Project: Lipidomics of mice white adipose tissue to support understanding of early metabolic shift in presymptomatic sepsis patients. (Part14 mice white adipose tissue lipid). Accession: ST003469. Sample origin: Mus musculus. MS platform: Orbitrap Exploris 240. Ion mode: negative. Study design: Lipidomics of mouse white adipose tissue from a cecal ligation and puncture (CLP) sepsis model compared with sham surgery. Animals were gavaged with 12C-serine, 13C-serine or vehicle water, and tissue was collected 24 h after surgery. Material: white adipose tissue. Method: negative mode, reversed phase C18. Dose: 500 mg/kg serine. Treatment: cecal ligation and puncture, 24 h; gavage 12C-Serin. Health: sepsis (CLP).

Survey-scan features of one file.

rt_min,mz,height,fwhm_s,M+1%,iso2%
0.54,303.939,1.5e5,15,-,-
0.54,297.869,1.3e5,5,-,-
0.55,219.845,1.1e6,11,-,-
0.55,201.802,1.1e6,3,-,-
0.55,221.842,7.6e5,11,-,-
0.55,209.834,5.6e5,4,-,-
0.55,257.819,5.6e5,4,-,-
0.55,255.822,5.0e5,3,-,-
0.55,221.889,2.0e5,6,-,-
0.55,219.892,1.9e5,6,-,-
0.55,221.814,1.8e5,2,-,-
0.55,339.916,1.7e5,3,-,-
0.55,341.913,1.7e5,4,-,-
0.55,259.816,1.6e5,5,-,-
0.56,228.846,1.1e6,3,-,-
0.56,242.898,9.6e5,3,-,-
0.56,206.855,7.9e5,2,-,-
0.56,230.843,7.0e5,3,-,-
0.56,244.895,6.6e5,3,-,-
0.56,265.904,5.4e5,2,-,-
0.56,278.828,3.9e5,3,-,-
0.56,216.822,3.5e5,3,-,-
0.56,208.851,2.5e5,2,-,-
0.56,280.825,2.1e5,3,-,-
0.56,267.901,2.0e5,2,-,-
0.56,242.852,1.9e5,3,-,-
0.56,239.828,1.8e5,2,-,-
0.56,246.892,1.5e5,3,-,-
0.56,251.852,1.3e5,2,-,-
0.57,252.927,1.6e5,5,-,-
0.58,217.866,3.9e5,9,-,-
0.58,203.850,1.5e5,3,-,-
0.58,219.863,1.4e5,5,-,-
0.62,210.950,9.8e5,8,-,-
0.62,256.955,7.4e5,9,-,-
0.62,493.242,2.7e5,9,29,-
0.62,229.874,2.0e5,4,-,-
0.62,255.770,1.9e5,5,-,-
0.62,252.997,1.6e5,5,-,-
0.62,239.949,1.5e5,5,-,-
0.63,282.989,6.4e5,4,8,9
0.63,221.025,4.5e5,8,-,-
0.63,303.911,2.5e5,4,-,-
0.63,347.919,2.3e5,5,-,-
0.63,311.943,2.2e5,5,-,-
0.63,343.046,1.3e5,4,-,-
0.64,339.955,1.2e6,5,20,10
0.64,291.885,8.8e5,5,11,69
0.64,301.914,6.4e5,5,-,-
0.64,301.000,3.7e5,4,-,-
0.64,327.862,3.7e5,5,-,-
0.64,337.890,3.3e5,4,21,67
0.64,329.859,3.2e5,5,-,-
0.64,342.992,2.3e5,5,-,-
0.64,461.977,2.1e5,3,36,-
0.64,497.954,1.6e5,4,-,-
0.64,388.910,1.5e5,3,-,-
0.64,451.016,1.5e5,3,-,-
0.64,405.925,1.4e5,3,-,-
0.64,326.996,1.3e5,5,-,-
0.65,365.903,1.1e6,5,20,71
0.65,224.027,6.9e5,4,10,-
0.65,225.008,5.8e5,5,-,-
0.65,225.025,5.2e5,5,-,-
0.65,479.029,2.0e5,4,-,-
0.65,387.000,1.9e5,5,-,-
0.65,421.956,1.9e5,4,-,-
0.65,431.985,1.8e5,3,-,-
0.65,369.897,1.8e5,5,-,-
0.65,327.932,1.7e5,4,-,-
0.65,293.899,1.5e5,6,-,-
0.65,507.983,1.4e5,3,-,-
0.65,357.966,1.4e5,4,-,-
0.65,325.017,1.3e5,5,-,-
0.65,352.933,1.3e5,4,-,-
0.66,535.996,7.9e5,3,44,26
0.66,384.000,7.7e5,3,25,19
0.66,385.961,6.3e5,5,31,11
0.66,282.010,4.7e5,5,-,-
0.66,459.998,4.5e5,4,37,23
0.66,283.006,4.1e5,5,-,-
0.66,241.039,2.9e5,5,-,-
0.66,349.916,2.5e5,5,-,-
0.66,329.233,2.4e5,6,16,-
0.66,254.937,1.9e5,5,-,-
0.66,373.935,1.6e5,4,-,-
0.66,265.973,1.3e5,5,-,-
0.67,289.906,8.1e5,5,11,63
0.67,301.931,7.6e5,5,13,-
0.67,319.080,3.1e5,5,-,-
0.67,255.945,1.9e5,5,-,-
0.67,228.960,1.7e5,8,-,-
0.67,327.976,1.5e5,5,-,-
0.68,610.015,2.0e5,4,49,27
0.70,479.944,1.3e5,6,-,-
0.71,433.006,2.0e5,4,-,-
0.71,490.993,1.3e5,12,-,-
0.72,300.963,7.1e5,4,-,-
0.72,439.922,6.8e5,3,28,74
0.72,302.961,5.8e5,4,-,-
0.72,401.950,2.8e5,4,-,-
0.72,407.939,2.2e5,3,-,-
0.72,411.979,1.8e5,3,-,-
0.72,426.952,1.7e5,3,-,-
0.72,230.766,1.7e5,26,-,-
0.74,299.044,4.7e5,4,-,-
0.74,684.034,4.5e5,5,49,46
0.74,443.917,1.6e5,7,-,-
0.74,351.034,1.5e5,4,-,-
0.74,267.002,1.4e5,3,-,-
0.74,461.019,1.3e5,6,-,-
0.75,298.047,8.7e5,4,-,-
0.75,425.932,4.5e5,5,-,-
0.75,374.244,3.0e5,3,-,-
0.75,209.155,3.0e5,3,-,-
0.75,420.250,2.8e5,4,-,-
0.75,339.992,2.3e5,5,-,-
0.75,253.145,1.9e5,2,-,-
0.76,203.087,1.1e6,7,-,-
0.76,423.936,9.0e5,5,-,-
0.76,433.964,8.5e5,5,34,16
0.76,321.982,8.1e5,5,31,-
0.76,405.011,6.7e5,5,-,-
0.76,576.043,5.1e5,6,45,-
0.76,203.074,4.3e5,5,-,-
0.76,338.984,4.0e5,5,-,-
0.76,315.058,4.0e5,3,-,-
0.76,574.038,3.9e5,3,50,-
0.76,538.061,3.9e5,3,-,-
0.76,226.007,3.5e5,3,-,-
0.76,434.872,3.1e5,28,-,-
0.76,502.859,2.9e5,25,-,-
0.76,372.958,2.6e5,5,-,-
0.76,373.045,1.9e5,4,-,-
0.76,369.080,1.8e5,5,-,-
0.76,404.150,1.8e5,6,-,-
0.76,397.960,1.7e5,5,-,-
0.76,227.495,1.5e5,8,-,-
0.76,600.026,1.4e5,3,-,-
0.76,378.858,1.3e5,9,-,-
0.77,327.034,7.7e5,5,24,60
0.77,328.955,7.5e5,5,-,-
0.77,240.059,7.2e5,4,-,-
0.77,399.035,7.0e5,5,-,-
0.77,449.951,6.1e5,7,33,42
0.77,339.056,5.5e5,4,-,-
0.77,451.969,4.3e5,5,37,-
0.77,241.056,4.3e5,3,-,-
0.77,201.071,3.7e5,4,-,-
0.77,459.980,3.6e5,6,-,-
0.77,398.036,3.1e5,5,-,-
0.77,227.005,2.8e5,3,-,-
0.77,330.953,2.7e5,5,-,-
0.77,487.113,2.5e5,3,-,-
0.77,476.012,2.2e5,4,-,-
0.77,579.083,1.9e5,4,-,-
0.77,670.251,1.8e5,5,-,-
0.77,611.035,1.7e5,4,-,-
0.77,632.817,1.5e5,9,-,-
0.77,418.894,1.3e5,6,-,-
0.78,377.946,8.1e5,5,25,-
0.78,329.963,2.1e5,5,-,-
0.78,465.983,2.0e5,5,-,-
0.78,310.870,1.6e5,16,-,-
0.78,370.044,1.2e5,4,-,-
0.79,371.958,1.1e6,6,-,-
0.79,367.918,1.1e6,7,22,-
0.79,381.987,8.0e5,5,23,-
0.79,396.959,7.6e5,5,-,-
0.79,386.930,4.5e5,5,-,-
0.79,361.929,3.8e5,5,-,-
0.79,371.041,3.6e5,6,-,-
0.79,441.940,3.1e5,5,-,-
0.79,423.016,2.5e5,5,-,-
0.79,427.989,1.9e5,6,-,-
0.79,388.927,1.6e5,4,-,-
0.79,388.005,1.3e5,3,-,-
0.80,400.972,3.0e5,5,-,-
0.81,571.012,5.7e5,3,-,-
0.81,297.153,2.6e5,7,-,-
0.81,683.055,2.4e5,5,-,-
0.81,265.148,2.1e5,5,-,-
0.82,407.933,4.1e5,5,-,-
0.82,461.910,3.2e5,3,-,-
0.82,445.041,3.1e5,3,-,-
0.82,232.764,2.7e5,19,-,-
0.82,471.938,2.1e5,4,-,-
0.82,515.939,2.0e5,7,-,-
0.82,432.936,1.9e5,3,-,-
0.82,282.070,1.5e5,3,-,-
0.82,566.017,1.5e5,3,-,-
0.83,477.964,1.2e6,8,37,51
0.83,371.066,1.2e6,4,26,16
0.83,818.110,1.1e6,3,81,52
0.83,399.901,1.1e6,5,20,-
0.83,285.065,8.1e5,3,-,-
0.83,415.086,6.4e5,3,28,-
0.83,622.052,6.4e5,3,42,-
0.83,612.024,6.4e5,3,46,-
0.83,391.964,6.4e5,3,27,35
